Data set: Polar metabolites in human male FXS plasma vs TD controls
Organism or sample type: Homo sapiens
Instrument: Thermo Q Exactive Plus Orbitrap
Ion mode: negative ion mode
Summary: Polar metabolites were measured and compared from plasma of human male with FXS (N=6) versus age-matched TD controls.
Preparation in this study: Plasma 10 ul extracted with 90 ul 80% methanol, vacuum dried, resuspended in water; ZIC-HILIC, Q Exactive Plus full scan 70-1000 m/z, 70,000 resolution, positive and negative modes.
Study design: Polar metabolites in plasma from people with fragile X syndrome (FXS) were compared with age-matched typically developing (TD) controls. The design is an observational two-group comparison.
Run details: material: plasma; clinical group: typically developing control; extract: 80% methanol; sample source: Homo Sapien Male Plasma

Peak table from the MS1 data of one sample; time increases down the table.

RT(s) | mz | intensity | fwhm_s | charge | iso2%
364 | 102.018 | 1.2e5 | 17 | - | -
364 | 137.986 | 9.3e4 | 38 | - | -
364 | 270.062 | 8.3e4 | 14 | - | -
364 | 92.032 | 6.4e4 | 7 | - | -
365 | 89.013 | 3.1e5 | 6 | - | -
365 | 110.023 | 3.0e5 | 46 | - | -
365 | 110.974 | 2.5e5 | 105 | - | -
365 | 142.040 | 1.7e5 | 6 | - | -
365 | 163.052 | 1.2e5 | 6 | - | -
365 | 172.070 | 1.0e5 | 16 | - | -
365 | 144.019 | 9.7e4 | 7 | - | -
365 | 215.056 | 7.2e4 | 31 | - | -
365 | 190.061 | 6.9e4 | 13 | - | -
367 | 118.050 | 1.2e5 | 19 | - | -
367 | 114.027 | 8.8e4 | 14 | - | -
367 | 162.994 | 8.3e4 | 10 | - | -
367 | 84.942 | 6.6e4 | 11 | - | -
367 | 117.927 | 6.6e4 | 7 | - | -
368 | 199.037 | 6.3e5 | 14 | - | -
368 | 71.012 | 3.3e5 | 20 | - | -
368 | 225.024 | 1.4e5 | 13 | - | -
368 | 109.028 | 1.0e5 | 176 | - | -
368 | 277.015 | 7.7e4 | 13 | - | -
368 | 197.093 | 6.8e4 | 10 | - | -
368 | 297.153 | 3.5e5 | 91 | - | -
369 | 122.975 | 3.7e5 | 81 | - | -
369 | 183.052 | 3.4e5 | 19 | - | -
369 | 201.034 | 2.6e5 | 13 | - | -
369 | 135.011 | 2.0e5 | 61 | - | -
369 | 230.104 | 1.7e5 | 11 | - | -
369 | 103.014 | 1.2e5 | 13 | - | -
369 | 224.027 | 1.2e5 | 14 | - | -
369 | 144.995 | 1.1e5 | 9 | - | -
369 | 340.203 | 8.5e4 | 79 | - | -
369 | 170.081 | 6.9e4 | 7 | - | -
370 | 312.172 | 1.7e5 | 81 | - | -
371 | 325.184 | 8.1e5 | 90 | 1 | -
371 | 301.005 | 6.9e5 | 17 | 1 | 7
371 | 265.148 | 3.3e5 | 84 | - | -
371 | 185.042 | 3.0e5 | 14 | - | -
371 | 157.061 | 2.6e5 | 16 | - | -
371 | 222.098 | 2.0e5 | 11 | - | -
371 | 157.024 | 1.7e5 | 13 | - | -
371 | 241.038 | 1.6e5 | 16 | - | -
371 | 197.082 | 1.3e5 | 19 | - | -
371 | 95.012 | 1.0e5 | 13 | - | -
371 | 298.156 | 7.2e4 | 83 | - | -
371 | 259.130 | 9.4e4 | 16 | - | -
371 | 265.044 | 7.4e4 | 11 | - | -
372 | 180.033 | 4.5e5 | 17 | - | -
372 | 339.200 | 3.4e5 | 82 | - | -
372 | 217.108 | 2.9e5 | 17 | - | -
372 | 133.991 | 9.4e4 | 107 | - | -
372 | 97.003 | 8.5e4 | 7 | - | -
372 | 163.127 | 7.7e4 | 11 | - | -
374 | 153.030 | 7.7e5 | 16 | - | -
374 | 113.034 | 1.8e5 | 31 | - | -
374 | 220.101 | 6.9e4 | 6 | - | -
375 | 96.976 | 6.7e5 | 7 | - | -
375 | 216.088 | 3.2e5 | 30 | - | -
375 | 147.030 | 1.5e5 | 39 | - | -
375 | 182.046 | 1.2e5 | 9 | - | -
375 | 170.046 | 1.2e5 | 7 | - | -
375 | 212.057 | 1.0e5 | 20 | - | -
375 | 217.072 | 9.9e4 | 10 | - | -
375 | 190.061 | 9.4e4 | 7 | - | -
375 | 254.116 | 6.7e4 | 7 | - | -
377 | 133.051 | 8.2e5 | 31 | - | -
377 | 90.008 | 7.9e5 | 34 | - | -
377 | 189.077 | 4.9e5 | 37 | - | -
377 | 119.024 | 3.6e5 | 7 | - | -
377 | 210.078 | 3.4e5 | 29 | - | -
377 | 213.089 | 3.4e5 | 30 | - | -
377 | 214.073 | 3.2e5 | 31 | - | -
377 | 133.040 | 3.1e5 | 9 | - | -
377 | 194.939 | 3.0e5 | 51 | - | -
377 | 201.077 | 2.8e5 | 20 | - | -
377 | 116.024 | 2.6e5 | 7 | - | -
377 | 156.056 | 2.2e5 | 7 | - | -
377 | 203.093 | 2.0e5 | 31 | - | -
377 | 196.062 | 2.0e5 | 7 | - | -
377 | 148.062 | 1.9e5 | 37 | - | -
377 | 178.061 | 1.7e5 | 33 | - | -
377 | 229.084 | 1.6e5 | 7 | - | -
377 | 158.071 | 1.5e5 | 36 | - | -
377 | 211.073 | 1.5e5 | 9 | - | -
377 | 120.019 | 1.5e5 | 11 | - | -
377 | 158.035 | 1.4e5 | 7 | - | -
377 | 205.072 | 1.4e5 | 13 | - | -
377 | 240.089 | 1.3e5 | 11 | - | -
377 | 215.093 | 1.2e5 | 94 | - | -
377 | 218.068 | 1.2e5 | 11 | - | -
377 | 201.089 | 1.1e5 | 7 | - | -
377 | 115.029 | 1.1e5 | 6 | - | -
377 | 203.057 | 1.0e5 | 10 | - | -
377 | 147.055 | 9.9e4 | 9 | - | -
377 | 229.072 | 9.0e4 | 87 | - | -
377 | 267.100 | 8.9e4 | 47 | - | -
377 | 172.051 | 8.9e4 | 6 | - | -
377 | 149.035 | 8.6e4 | 11 | - | -
377 | 215.056 | 8.5e4 | 27 | - | -
377 | 172.964 | 8.5e4 | 14 | - | -
377 | 108.032 | 8.4e4 | 11 | - | -
377 | 250.085 | 8.2e4 | 4 | - | -
377 | 144.019 | 8.2e4 | 7 | - | -
377 | 282.111 | 8.1e4 | 16 | - | -
377 | 180.077 | 8.0e4 | 10 | - | -
377 | 117.045 | 8.0e4 | 7 | - | -
377 | 181.051 | 7.2e4 | 9 | - | -
377 | 296.127 | 6.9e4 | 4 | - | -
377 | 243.087 | 6.6e4 | 16 | - | -
378 | 191.019 | 2.1e5 | 16 | - | -
378 | 197.031 | 1.1e5 | 11 | - | -
378 | 127.075 | 1.1e5 | 19 | - | -
378 | 156.066 | 6.4e4 | 13 | - | -
379 | 129.018 | 4.4e5 | 24 | - | -
379 | 135.944 | 3.5e5 | 50 | - | -
379 | 171.040 | 1.4e5 | 11 | - | -
379 | 137.939 | 1.3e5 | 49 | - | -
379 | 320.048 | 7.3e4 | 13 | - | -
381 | 167.020 | 3.5e5 | 16 | - | -
381 | 105.018 | 9.1e4 | 16 | - | -
381 | 168.049 | 8.3e4 | 20 | - | -
382 | 117.074 | 7.7e5 | 6 | - | -
382 | 173.056 | 3.1e5 | 16 | - | -
382 | 370.869 | 2.8e5 | 49 | - | -
382 | 143.045 | 1.0e5 | 13 | - | -
382 | 280.140 | 7.6e4 | 7 | - | -
384 | 140.034 | 1.0e5 | 73 | - | -
384 | 116.066 | 9.9e4 | 7 | - | -
384 | 154.086 | 9.2e4 | 29 | - | -
384 | 233.078 | 9.1e4 | 14 | - | -
384 | 256.059 | 6.4e4 | 20 | - | -
385 | 131.035 | 7.8e5 | 7 | - | -
385 | 116.075 | 1.4e5 | 7 | - | -
385 | 100.984 | 9.8e4 | 54 | - | -
385 | 152.034 | 7.9e4 | 17 | - | -
385 | 312.019 | 7.6e4 | 14 | - | -
385 | 292.034 | 7.4e4 | 14 | - | -
385 | 170.046 | 6.9e4 | 9 | - | -
385 | 288.909 | 1.2e5 | 33 | - | -
387 | 255.132 | 1.5e5 | 12 | 1 | -
387 | 313.931 | 1.2e5 | 22 | - | -
387 | 126.055 | 8.9e4 | 76 | - | -
387 | 364.889 | 8.2e4 | 19 | 1 | -
387 | 235.953 | 7.7e4 | 10 | - | -
388 | 290.037 | 7.8e5 | 14 | - | -
388 | 121.087 | 3.8e5 | 14 | - | -
388 | 293.891 | 3.1e5 | 26 | - | -
388 | 139.006 | 2.7e5 | 73 | - | -
388 | 300.040 | 2.7e5 | 47 | - | -
388 | 311.902 | 2.3e5 | 23 | - | -
388 | 128.071 | 2.2e5 | 14 | - | -
388 | 175.072 | 1.7e5 | 14 | - | -
388 | 152.995 | 1.3e5 | 14 | - | -
388 | 320.071 | 1.2e5 | 15 | - | -
388 | 117.068 | 9.6e4 | 10 | - | -
388 | 291.036 | 9.6e4 | 13 | - | -
388 | 95.012 | 8.5e4 | 26 | - | -
388 | 95.009 | 6.6e4 | 23 | - | -
389 | 187.097 | 2.8e5 | 21 | - | -
389 | 166.017 | 2.5e5 | 57 | - | -
389 | 144.066 | 2.2e5 | 19 | - | -
389 | 195.905 | 9.0e4 | 37 | - | -
389 | 140.045 | 8.6e4 | 24 | - | -
389 | 136.998 | 8.5e4 | 24 | - | -
389 | 371.868 | 7.9e4 | 33 | - | -
391 | 133.051 | 8.4e5 | 20 | - | -
391 | 114.055 | 7.5e5 | 6 | - | -
391 | 152.001 | 7.1e5 | 68 | - | -
391 | 81.044 | 6.5e5 | 7 | - | -
391 | 233.924 | 5.2e5 | 72 | - | -
391 | 120.065 | 4.7e5 | 90 | - | -
391 | 174.961 | 2.5e5 | 77 | - | -
391 | 97.039 | 2.2e5 | 11 | - | -
391 | 166.061 | 2.2e5 | 10 | - | -
391 | 94.003 | 2.1e5 | 10 | - | -
391 | 146.054 | 2.0e5 | 10 | - | -
391 | 138.030 | 1.8e5 | 14 | - | -
391 | 209.066 | 1.8e5 | 19 | - | -
391 | 135.019 | 1.6e5 | 14 | - | -
391 | 162.030 | 1.5e5 | 7 | - | -
391 | 115.014 | 1.4e5 | 6 | - | -
391 | 142.040 | 1.4e5 | 16 | - | -
391 | 110.043 | 1.3e5 | 10 | - | -
391 | 211.073 | 1.3e5 | 14 | - | -
391 | 185.046 | 1.1e5 | 9 | - | -
391 | 149.035 | 1.1e5 | 20 | - | -
391 | 176.082 | 1.0e5 | 13 | - | -
391 | 134.972 | 1.0e5 | 29 | - | -
391 | 192.077 | 1.0e5 | 7 | - | -
391 | 118.003 | 9.9e4 | 7 | - | -
391 | 89.036 | 9.8e4 | 23 | - | -
391 | 201.089 | 9.8e4 | 7 | - | -
391 | 126.019 | 9.5e4 | 9 | - | -
391 | 188.093 | 9.5e4 | 14 | - | -
391 | 147.055 | 9.5e4 | 13 | - | -
391 | 246.099 | 8.7e4 | 27 | - | -
391 | 136.014 | 8.7e4 | 16 | - | -
391 | 172.070 | 8.2e4 | 11 | - | -
